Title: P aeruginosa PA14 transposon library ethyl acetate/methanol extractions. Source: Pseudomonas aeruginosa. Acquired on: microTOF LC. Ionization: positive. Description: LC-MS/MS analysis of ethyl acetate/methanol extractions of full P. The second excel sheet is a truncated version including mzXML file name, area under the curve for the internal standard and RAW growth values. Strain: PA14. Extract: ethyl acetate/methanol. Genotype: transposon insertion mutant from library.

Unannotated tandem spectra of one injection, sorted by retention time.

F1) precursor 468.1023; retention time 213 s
mass/charge, Relative intensity
81.062, 1.1
179.055, 1.5
207.055, 14.9
219.020, 2.4
219.160, 1.0
225.069, 3.8
226.067, 1.5
237.032, 4.8
244.042, 1.1
244.133, 4.6
245.128, 1.2
247.048, 100.0
248.047, 1.9
253.045, 10.9
255.045, 4.4
262.049, 6.3
273.055, 6.8
281.023, 1.1
291.070, 1.7
317.041, 2.1

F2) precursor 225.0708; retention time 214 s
mass/charge, Relative intensity
152.050, 7.0
153.046, 4.7
170.059, 2.4
171.055, 2.2
179.061, 100.0
180.066, 20.5
181.071, 1.9
197.071, 4.5
207.056, 34.3
208.059, 5.0
212.059, 1.4

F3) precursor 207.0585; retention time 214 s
mass/charge, Relative intensity
82.063, 4.3
120.036, 3.7
129.039, 3.9
133.060, 3.5
144.049, 2.9
146.060, 3.6
152.045, 11.3
153.044, 4.4
167.947, 3.7
170.062, 12.1
171.058, 5.2
179.060, 100.0
180.065, 9.6
197.072, 1.7
198.075, 5.1

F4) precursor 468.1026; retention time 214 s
mass/charge, Relative intensity
164.111, 2.8
169.130, 3.5
207.056, 15.9
208.063, 6.6
219.009, 3.4
223.084, 2.4
225.065, 5.3
226.070, 2.8
237.033, 3.0
244.049, 2.5
244.133, 20.1
245.137, 5.7
246.067, 2.5
247.050, 100.0
253.047, 20.3
254.050, 3.3
256.035, 2.9
262.050, 9.0
265.056, 4.9
273.060, 2.6
274.047, 2.5
275.039, 2.8
281.012, 3.6
317.038, 2.9
339.086, 2.8
357.198, 3.5
367.144, 2.8
398.147, 3.3

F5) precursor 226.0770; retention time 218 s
mass/charge, Relative intensity
130.041, 1.1
152.049, 3.2
153.053, 4.9
154.060, 2.7
156.069, 1.3
159.064, 1.6
170.063, 1.5
171.053, 2.5
179.061, 81.3
180.068, 100.0
181.071, 14.1
183.055, 1.3
184.067, 3.9
197.071, 2.1
207.056, 19.4
208.062, 4.9
209.062, 1.1
212.058, 14.8
213.060, 2.7

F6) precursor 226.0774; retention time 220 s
mass/charge, Relative intensity
152.049, 1.3
153.056, 3.9
154.060, 1.9
170.063, 1.0
171.057, 1.0
179.061, 58.0
180.068, 100.0
181.072, 13.2
183.057, 1.2
184.063, 2.7
207.057, 8.3
208.063, 4.7
209.068, 1.6
212.059, 8.5
213.063, 2.2

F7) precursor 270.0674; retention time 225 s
mass/charge, Relative intensity
153.044, 4.6
159.064, 4.1
170.060, 3.4
178.052, 26.7
179.059, 69.8
181.063, 4.4
182.042, 3.7
183.049, 4.3
184.112, 3.8
190.902, 5.2
193.039, 11.9
196.064, 5.8
197.065, 4.1
206.048, 100.0
207.051, 74.2
209.032, 5.5
224.055, 75.5
225.065, 31.7
226.075, 4.6
234.040, 8.2
235.053, 11.5
236.043, 3.7
238.032, 4.8
240.065, 8.4
253.064, 6.3
254.070, 6.0
256.038, 9.0
257.076, 3.8

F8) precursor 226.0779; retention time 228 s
mass/charge, Relative intensity
153.057, 5.9
154.064, 1.5
179.061, 36.3
180.069, 100.0
181.073, 19.6
183.054, 1.3
184.063, 4.0
207.059, 1.4
208.063, 3.0
212.059, 10.3
213.062, 2.0

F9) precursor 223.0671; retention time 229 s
mass/charge, Relative intensity
129.054, 1.3
151.024, 1.3
152.051, 2.6
153.056, 4.9
154.057, 3.3
179.061, 51.2
180.068, 100.0
183.056, 1.6
184.065, 3.6
189.026, 1.2
190.996, 1.3
207.043, 2.9
208.057, 5.1
209.013, 3.0
212.058, 15.5

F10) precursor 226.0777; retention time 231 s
mass/charge, Relative intensity
152.053, 1.0
153.057, 3.4
154.062, 1.9
179.061, 39.3
180.069, 100.0
181.074, 22.4
182.076, 1.6
183.057, 1.3
184.062, 3.0
207.057, 1.5
208.063, 4.0
209.065, 1.3
212.058, 12.0
213.060, 2.5

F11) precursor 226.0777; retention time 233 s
mass/charge, Relative intensity
153.057, 3.2
154.061, 2.2
179.061, 34.6
180.068, 100.0
181.073, 21.5
182.076, 1.4
184.063, 2.6
208.063, 3.2
212.057, 11.5
213.059, 1.1

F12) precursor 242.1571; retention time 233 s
mass/charge, Relative intensity
95.046, 3.6
120.042, 3.4
129.068, 4.5
140.053, 5.5
146.052, 3.3
159.067, 61.4
160.068, 13.1
161.071, 4.0
163.059, 5.5
168.078, 8.5
171.050, 5.1
172.074, 12.8
173.083, 12.6
175.063, 3.9
176.073, 4.3
183.072, 14.0
184.076, 60.6
185.081, 30.2
186.092, 7.7
187.090, 4.0
189.083, 4.9
197.082, 4.6
198.091, 30.8
199.099, 18.3
202.087, 5.1
225.044, 4.3
226.054, 3.4
242.154, 100.0

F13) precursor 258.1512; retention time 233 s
mass/charge, Relative intensity
132.048, 4.6
146.061, 11.7
154.064, 9.0
156.081, 6.1
158.059, 6.2
159.067, 16.3
160.076, 4.5
162.052, 8.4
168.078, 5.2
170.062, 5.2
172.078, 12.3
173.078, 8.5
174.056, 4.8
175.058, 8.6
176.067, 6.2
183.067, 40.8
184.075, 70.2
185.084, 18.0
198.092, 100.0
199.094, 13.6
200.098, 5.3
212.107, 17.2
213.110, 7.1
226.116, 4.4
227.131, 6.5
231.084, 4.1
241.136, 6.0
258.147, 65.9

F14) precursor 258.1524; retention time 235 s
mass/charge, Relative intensity
130.066, 8.4
146.062, 8.1
156.084, 10.8
158.060, 20.6
159.068, 36.9
160.072, 9.4
162.055, 20.1
172.077, 30.3
173.081, 7.6
174.059, 6.9
175.060, 21.0
176.074, 8.5
180.086, 6.6
183.063, 20.8
184.074, 51.9
185.077, 21.8
186.084, 7.0
187.094, 6.6
188.065, 5.5
197.086, 8.3
198.090, 100.0
199.093, 17.3
200.100, 6.0
212.110, 19.0
226.126, 5.7
240.144, 7.8
256.173, 9.9
258.150, 69.9

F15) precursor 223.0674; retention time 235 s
mass/charge, Relative intensity
153.058, 2.6
154.063, 1.1
179.060, 34.7
180.068, 100.0
183.055, 1.2
184.064, 3.4
207.060, 1.2
208.062, 3.3
212.057, 14.4

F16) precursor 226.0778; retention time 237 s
mass/charge, Relative intensity
153.057, 3.4
154.061, 1.9
179.061, 38.6
180.069, 100.0
181.073, 22.1
182.079, 1.7
184.062, 3.4
208.061, 2.9
212.059, 8.5
213.057, 1.6

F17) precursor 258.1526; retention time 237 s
mass/charge, Relative intensity
144.072, 5.4
145.047, 6.7
146.062, 21.8
158.062, 39.9
159.066, 64.2
160.075, 13.3
162.058, 8.9
167.072, 9.7
168.076, 5.8
172.075, 51.0
173.077, 4.8
174.058, 5.6
175.063, 6.9
176.072, 13.8
183.069, 27.4
184.075, 77.0
185.084, 29.9
186.060, 20.9
188.071, 6.2
196.074, 5.1
198.092, 100.0
199.096, 18.1
200.076, 5.1
212.108, 14.7
213.115, 5.1
226.127, 7.0
240.144, 5.8
256.166, 40.7

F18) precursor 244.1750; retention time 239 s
mass/charge, Relative intensity
130.066, 1.4
146.060, 0.6
158.060, 2.5
159.070, 58.9
160.072, 7.6
168.081, 1.0
172.076, 22.9
173.080, 3.4
184.076, 8.3
185.082, 4.0
186.090, 2.4
242.154, 5.5
244.172, 100.0

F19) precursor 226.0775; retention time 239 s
mass/charge, Relative intensity
153.055, 2.2
154.061, 2.2
171.056, 1.5
179.060, 37.0
180.068, 100.0
181.072, 23.2
182.076, 1.7
183.060, 1.3
184.065, 3.3
207.055, 4.4
208.061, 3.6
212.059, 14.4
213.063, 2.5

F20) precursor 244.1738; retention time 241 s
mass/charge, Relative intensity
130.066, 1.6
145.052, 1.0
146.060, 0.7
158.061, 2.0
159.070, 65.5
160.073, 8.2
172.077, 27.1
173.081, 5.2
174.086, 0.7
184.075, 1.5
186.091, 1.3
242.153, 0.9
244.172, 100.0

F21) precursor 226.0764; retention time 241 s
mass/charge, Relative intensity
86.102, 1.0
120.036, 1.5
152.047, 2.1
153.058, 4.0
154.008, 1.0
154.063, 3.1
155.062, 1.0
156.072, 1.1
168.079, 1.2
169.056, 1.1
170.059, 1.2
171.042, 1.2
179.060, 48.6
180.069, 100.0
181.073, 17.7
182.079, 1.4
184.057, 3.6
185.059, 1.2
187.049, 1.3
195.050, 1.9
197.075, 2.4
207.056, 9.2
208.062, 6.0
209.079, 2.1
212.061, 9.2
213.053, 2.4

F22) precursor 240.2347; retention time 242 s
mass/charge, Relative intensity
117.059, 6.0
132.084, 3.1
144.046, 4.1
145.061, 3.3
159.068, 100.0
168.082, 13.7
169.089, 8.3
170.060, 4.8
172.076, 37.6
173.080, 6.3
179.062, 3.0
183.067, 4.7
184.076, 44.9
185.084, 30.9
194.087, 10.1
195.087, 2.6
197.082, 3.1
198.086, 3.8
223.094, 2.8
226.065, 4.8
227.082, 5.3
240.234, 3.7

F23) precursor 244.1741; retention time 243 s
mass/charge, Relative intensity
130.065, 1.5
146.060, 0.6
158.063, 2.1
159.068, 41.0
160.072, 4.7
172.076, 19.3
173.079, 3.7
184.074, 1.2
186.068, 0.7
242.157, 1.1
244.171, 100.0

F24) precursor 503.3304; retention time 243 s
mass/charge, Relative intensity
84.085, 3.9
155.085, 2.7
159.064, 2.6
160.070, 2.7
173.082, 2.4
175.008, 2.7
197.125, 2.4
209.078, 2.6
224.238, 3.1
225.117, 3.3
230.030, 2.2
230.129, 2.5
242.154, 2.5
244.170, 100.0
245.175, 15.1
246.182, 3.3
247.179, 2.0
248.212, 2.5
260.165, 70.8
261.163, 7.8
262.165, 5.4
266.908, 4.3
272.193, 2.5
289.138, 2.6
302.922, 2.5
351.140, 3.0
411.006, 4.1
439.138, 2.0

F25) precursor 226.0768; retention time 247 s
mass/charge, Relative intensity
120.044, 1.4
129.046, 1.4
130.062, 1.5
150.023, 1.4
152.050, 1.3
153.048, 2.4
154.059, 1.5
156.065, 2.8
170.061, 1.6
172.068, 1.1
179.060, 56.2
180.067, 100.0
181.071, 11.5
182.076, 1.4
184.063, 1.3
186.045, 1.1
197.071, 3.6
198.093, 1.5
207.054, 16.0
208.059, 5.6
209.069, 4.4
212.054, 8.7

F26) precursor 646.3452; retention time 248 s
mass/charge, Relative intensity
147.048, 3.9
175.066, 3.8
242.014, 3.1
258.155, 6.2
260.037, 1.3
260.165, 100.0
261.170, 22.2
271.971, 3.7
279.166, 2.0
334.733, 2.9
337.035, 2.0
351.103, 2.1
354.132, 2.3
361.183, 2.3
388.174, 2.6
399.253, 2.3
409.162, 13.2
410.158, 7.4
437.202, 3.8
443.784, 3.3
472.970, 3.1
477.222, 2.4
485.287, 2.8
559.603, 3.0
577.124, 2.0

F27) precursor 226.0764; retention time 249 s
mass/charge, Relative intensity
92.062, 2.0
127.049, 2.4
128.055, 1.9
129.057, 2.5
130.040, 1.5
152.052, 3.5
153.052, 2.2
154.061, 2.2
156.071, 2.0
159.063, 1.8
161.015, 2.0
170.059, 1.6
171.058, 1.8
178.039, 1.6
179.059, 51.1
180.067, 100.0
181.072, 13.6
183.047, 1.6
184.065, 8.4
185.090, 1.8
196.070, 1.4
197.071, 1.4
205.097, 3.0
207.056, 14.5
208.063, 5.8
209.078, 1.5
212.059, 16.2
213.069, 1.8

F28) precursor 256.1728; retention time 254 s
mass/charge, Relative intensity
110.070, 4.8
125.038, 6.5
147.064, 3.8
158.064, 3.4
159.069, 61.7
160.072, 9.9
162.052, 3.7
168.080, 7.8
170.060, 4.4
172.079, 33.5
173.083, 8.0
174.062, 10.1
175.062, 8.5
176.076, 2.9
181.080, 4.3
184.076, 46.0
185.083, 60.0
193.066, 3.5
198.092, 16.7
199.096, 10.5
200.099, 7.2
208.057, 4.1
210.195, 3.8
212.103, 2.9
226.122, 3.1
235.094, 4.1
240.263, 4.1
256.170, 100.0

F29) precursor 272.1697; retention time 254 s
mass/charge, Relative intensity
117.052, 6.6
145.076, 25.4
146.063, 15.5
159.067, 19.6
160.066, 10.5
161.050, 8.2
172.081, 19.8
174.053, 13.7
175.062, 48.9
176.068, 21.7
181.082, 12.1
184.080, 16.0
185.076, 11.9
186.061, 9.6
188.072, 25.6
191.008, 7.7
194.044, 6.8
198.087, 18.7
202.085, 7.5
214.096, 8.0
226.117, 9.4
229.167, 9.3
255.077, 43.6
256.083, 20.6
257.087, 8.2
270.067, 6.9
270.186, 22.2
272.168, 100.0

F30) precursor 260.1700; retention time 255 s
mass/charge, Relative intensity
104.049, 0.7
130.066, 1.1
133.053, 1.7
146.060, 9.6
147.068, 10.1
148.072, 1.5
158.060, 0.8
159.068, 3.6
160.071, 0.7
162.054, 1.0
172.075, 2.9
174.058, 1.2
175.065, 65.2
176.067, 6.2
188.072, 10.9
189.076, 3.1
190.083, 0.8
200.106, 0.8
202.084, 0.8
258.186, 9.3
260.168, 100.0

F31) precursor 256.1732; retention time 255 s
mass/charge, Relative intensity
103.050, 2.5
120.043, 5.2
130.066, 4.2
142.060, 2.7
146.065, 8.9
155.078, 4.0
158.060, 10.3
159.068, 91.2
160.076, 10.9
162.055, 6.5
168.078, 3.6
169.064, 2.6
172.076, 100.0
173.083, 23.4
174.052, 2.9
175.063, 37.8
183.066, 6.2
184.076, 41.8
185.083, 34.5
186.088, 17.4
188.069, 13.6
198.094, 15.3
199.101, 5.2
200.108, 4.2
211.108, 2.9
214.122, 2.9
224.104, 3.0
256.170, 62.5

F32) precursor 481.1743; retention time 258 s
mass/charge, Relative intensity
147.071, 5.4
165.068, 10.8
181.063, 6.8
199.027, 9.4
207.055, 11.1
210.228, 5.7
222.066, 9.1
231.046, 5.4
252.974, 7.1
258.186, 7.7
260.069, 5.4
260.162, 100.0
262.035, 12.5
263.162, 9.1
271.037, 7.7
276.051, 10.0
401.192, 8.8

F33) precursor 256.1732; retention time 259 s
mass/charge, Relative intensity
76.029, 1.2
130.067, 3.6
132.078, 2.4
145.051, 3.2
146.062, 2.2
147.062, 4.6
158.057, 2.7
159.068, 100.0
160.072, 10.6
162.054, 1.2
167.075, 1.2
168.082, 4.8
169.080, 3.9
172.075, 51.3
173.085, 8.6
175.062, 8.3
176.071, 1.3
177.042, 1.6
177.920, 1.2
184.074, 43.1
185.082, 36.4
186.088, 17.6
188.070, 5.4
198.091, 2.5
199.108, 1.8
213.116, 1.1
218.076, 1.2
256.171, 40.4

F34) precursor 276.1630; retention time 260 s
mass/charge, Relative intensity
70.060, 2.1
107.061, 2.2
116.047, 2.2
146.062, 13.0
147.070, 11.3
158.057, 3.1
159.068, 24.0
160.068, 3.3
162.054, 4.6
172.076, 4.3
173.078, 4.3
174.052, 5.1
175.062, 100.0
176.064, 12.3
178.052, 5.0
182.067, 2.1
186.089, 5.6
187.099, 2.8
188.071, 11.3
189.075, 3.3
202.086, 16.7
203.090, 1.9
204.131, 2.4
212.103, 2.1
214.118, 2.7
230.119, 3.0
256.177, 1.7
274.180, 38.2

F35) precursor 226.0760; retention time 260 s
mass/charge, Relative intensity
95.052, 6.1
120.042, 5.7
128.049, 5.4
129.039, 3.4
147.079, 5.1
150.031, 6.3
152.049, 13.0
153.047, 9.4
156.063, 2.9
159.071, 2.8
170.059, 3.5
171.050, 5.6
179.059, 100.0
180.067, 98.7
181.075, 16.5
183.049, 4.4
184.059, 3.8
195.152, 4.5
197.069, 9.7
207.056, 22.3
208.056, 6.4
209.060, 3.4
212.058, 21.7
213.060, 3.1
222.000, 5.7

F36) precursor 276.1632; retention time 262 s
mass/charge, Relative intensity
78.043, 1.2
92.044, 1.4
130.062, 2.1
132.041, 3.2
146.062, 9.3
147.067, 12.8
149.033, 1.2
159.067, 16.1
160.060, 1.6
162.054, 4.0
172.075, 4.9
174.054, 1.9
175.062, 100.0
176.067, 14.1
178.041, 2.7
186.088, 7.5
188.072, 20.5
189.080, 4.1
190.083, 1.5
202.085, 11.9
214.113, 1.2
216.102, 1.9
230.125, 3.3
231.114, 1.7
242.153, 2.3
256.173, 1.3
258.155, 2.1
274.179, 16.9

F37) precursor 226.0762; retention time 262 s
mass/charge, Relative intensity
144.034, 3.5
153.048, 8.5
154.060, 2.2
156.175, 2.1
159.063, 3.0
170.059, 2.2
172.077, 2.2
179.059, 100.0
180.066, 86.6
181.073, 10.7
182.085, 2.8
183.049, 7.5
184.060, 2.5
185.067, 3.0
193.003, 2.7
197.099, 2.8
199.063, 3.5
207.053, 20.5
208.056, 4.0
212.059, 16.9
213.051, 3.0
226.074, 2.1

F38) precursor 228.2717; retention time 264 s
mass/charge, Relative intensity
71.088, 4.6
114.944, 3.1
120.063, 4.1
126.052, 3.1
153.056, 3.6
156.063, 3.7
160.078, 2.8
179.062, 16.9
180.068, 55.6
181.072, 32.8
184.103, 3.0
186.052, 4.0
212.058, 8.4
213.060, 3.6
226.073, 3.1
228.269, 100.0

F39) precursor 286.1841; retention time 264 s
mass/charge, Relative intensity
110.070, 22.9
116.054, 27.1
132.040, 22.1
136.113, 27.9
142.052, 22.9
158.061, 27.1
159.068, 100.0
160.070, 33.6
162.055, 36.4
172.079, 34.3
174.052, 45.0
175.065, 85.7
177.064, 29.3
183.067, 36.4
184.072, 35.7
186.058, 90.0
187.055, 21.4
188.069, 42.2
196.070, 100.0
198.091, 67.8
200.074, 54.3
202.088, 37.1
204.149, 22.1
211.089, 24.3
212.099, 31.4
226.121, 22.9
270.177, 45.0
284.163, 40.0

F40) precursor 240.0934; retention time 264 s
mass/charge, Relative intensity
152.044, 5.3
158.100, 8.2
166.076, 6.9
167.064, 5.6
168.087, 5.9
170.068, 5.6
179.061, 15.2
180.064, 16.5
181.079, 8.8
183.058, 9.6
184.059, 10.4
185.090, 6.4
192.066, 14.6
193.078, 41.7
194.081, 100.0
195.085, 25.8
207.064, 6.1
208.060, 13.3
210.093, 6.1
225.070, 5.6
226.074, 76.6
227.079, 7.4

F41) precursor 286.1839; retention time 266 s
mass/charge, Relative intensity
120.035, 4.9
146.062, 14.7
156.083, 8.3
158.060, 32.3
159.066, 25.3
160.075, 14.5
162.056, 12.9
172.071, 15.8
173.075, 9.1
174.053, 6.6
175.060, 33.0
176.062, 8.5
177.060, 4.4
183.068, 8.9
184.075, 32.3
185.082, 16.9
186.060, 11.4
188.072, 13.1
196.076, 5.1
197.083, 8.9
198.092, 51.5
199.093, 11.8
202.092, 6.0
212.106, 11.1
226.117, 4.5
268.173, 4.7
269.180, 4.5
286.180, 100.0

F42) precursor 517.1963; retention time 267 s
mass/charge, Relative intensity
146.052, 6.1
147.102, 7.1
154.007, 6.3
175.066, 8.6
186.049, 6.9
214.122, 12.2
230.252, 7.6
233.085, 10.4
258.148, 100.0
259.157, 26.4
260.165, 36.3
284.184, 7.1
286.186, 6.3
287.189, 6.9
291.243, 6.3
292.158, 16.0
311.287, 8.6
350.280, 7.9
355.032, 5.8
382.158, 6.1
394.188, 9.1
403.219, 4.8
431.146, 6.6
481.212, 7.4
492.308, 5.8
500.188, 4.8

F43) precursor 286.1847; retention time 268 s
mass/charge, Relative intensity
132.045, 7.9
145.053, 7.2
146.059, 11.1
155.066, 7.8
156.084, 8.8
158.060, 51.1
159.067, 34.5
160.074, 13.0
162.054, 44.0
168.079, 8.0
170.090, 7.6
172.074, 28.5
174.058, 9.1
175.063, 16.9
176.072, 10.6
177.071, 12.3
183.069, 31.4
184.076, 76.4
185.082, 33.0
186.065, 12.1
198.091, 100.0
199.094, 17.7
202.085, 14.2
212.106, 28.3
213.107, 7.9
226.119, 14.9
240.137, 10.2
268.171, 15.5

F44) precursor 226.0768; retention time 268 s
mass/charge, Relative intensity
125.035, 3.8
140.053, 4.2
152.050, 6.0
156.071, 2.9
167.023, 3.1
171.062, 3.2
179.061, 100.0
180.066, 63.4
181.069, 9.5
184.064, 2.6
194.076, 2.9
197.079, 2.8
207.056, 19.6
208.060, 5.3
212.058, 16.0

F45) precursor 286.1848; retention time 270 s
mass/charge, Relative intensity
130.066, 3.7
146.059, 6.6
156.082, 4.3
158.061, 13.7
159.067, 24.0
160.073, 8.2
162.054, 8.5
171.068, 4.5
172.075, 13.7
173.082, 3.7
174.055, 9.6
175.063, 5.7
176.068, 5.6
183.068, 21.2
184.075, 67.6
185.081, 15.7
186.060, 11.7
188.071, 3.9
197.081, 3.6
198.091, 66.4
199.096, 11.6
200.092, 2.9
202.084, 2.9
212.107, 10.3
226.122, 10.4
240.137, 10.0
254.152, 3.3
286.181, 100.0

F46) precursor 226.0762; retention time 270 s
mass/charge, Relative intensity
91.050, 4.7
128.057, 5.6
130.041, 8.0
152.051, 11.5
153.051, 7.1
154.063, 7.3
156.071, 7.3
170.051, 8.0
171.067, 5.6
178.232, 3.1
179.061, 100.0
180.069, 74.1
181.075, 23.5
184.060, 8.7
196.062, 6.1
197.076, 8.7
199.108, 5.6
207.054, 31.1
208.066, 6.4
209.124, 5.4
212.056, 9.6

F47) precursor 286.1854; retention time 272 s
mass/charge, Relative intensity
130.064, 2.2
145.052, 4.3
146.059, 5.6
156.080, 7.4
158.060, 13.0
159.067, 21.1
160.074, 5.3
162.055, 12.3
171.066, 3.3
172.075, 17.4
173.080, 2.6
174.055, 6.2
175.063, 4.3
176.068, 3.3
183.068, 15.5
184.075, 57.9
185.081, 19.7
186.062, 7.6
188.070, 5.1
196.078, 2.2
198.092, 71.9
199.095, 9.7
202.085, 3.7
212.107, 7.9
226.123, 11.9
240.138, 9.0
268.172, 3.1
286.181, 100.0

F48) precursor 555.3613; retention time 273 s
mass/charge, Relative intensity
173.090, 9.9
185.093, 8.8
211.148, 9.9
239.118, 7.4
258.191, 7.7
270.189, 79.4
271.195, 24.5
272.193, 10.2
273.056, 6.6
275.071, 6.9
276.048, 9.6
281.269, 8.2
284.206, 15.1
286.181, 100.0
287.186, 13.5
304.066, 7.1
305.067, 6.9
317.879, 8.8
326.194, 8.5
340.284, 6.6
364.085, 6.9
388.150, 6.9
455.204, 9.3
470.175, 7.7
472.334, 7.7
505.220, 12.4
534.191, 7.7
547.309, 9.6

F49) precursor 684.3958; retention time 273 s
mass/charge, Relative intensity
152.115, 5.8
155.109, 9.5
159.063, 9.5
245.128, 8.1
270.185, 100.0
271.180, 13.6
272.199, 31.5
274.181, 31.2
286.208, 8.1
352.137, 6.6
364.109, 6.9
390.086, 9.5
416.191, 10.7
436.124, 7.8
437.181, 13.0
438.179, 9.0
448.200, 5.8
459.183, 6.9
465.240, 5.8
621.734, 5.5

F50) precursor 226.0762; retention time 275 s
mass/charge, Relative intensity
152.040, 7.2
153.044, 3.5
164.119, 3.2
170.059, 4.1
171.058, 7.7
179.060, 100.0
180.067, 56.1
181.068, 9.4
183.053, 6.5
184.065, 6.5
197.068, 4.3
207.056, 24.5
208.056, 3.7
212.056, 14.7
217.117, 4.3

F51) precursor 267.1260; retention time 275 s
mass/charge, Relative intensity
130.029, 1.1
156.084, 1.1
158.064, 1.1
159.067, 17.9
160.074, 1.7
168.082, 9.9
172.074, 13.7
173.086, 1.5
183.072, 1.5
184.076, 100.0
185.084, 46.9
186.090, 7.7
198.090, 6.6
199.096, 1.8
200.105, 1.6
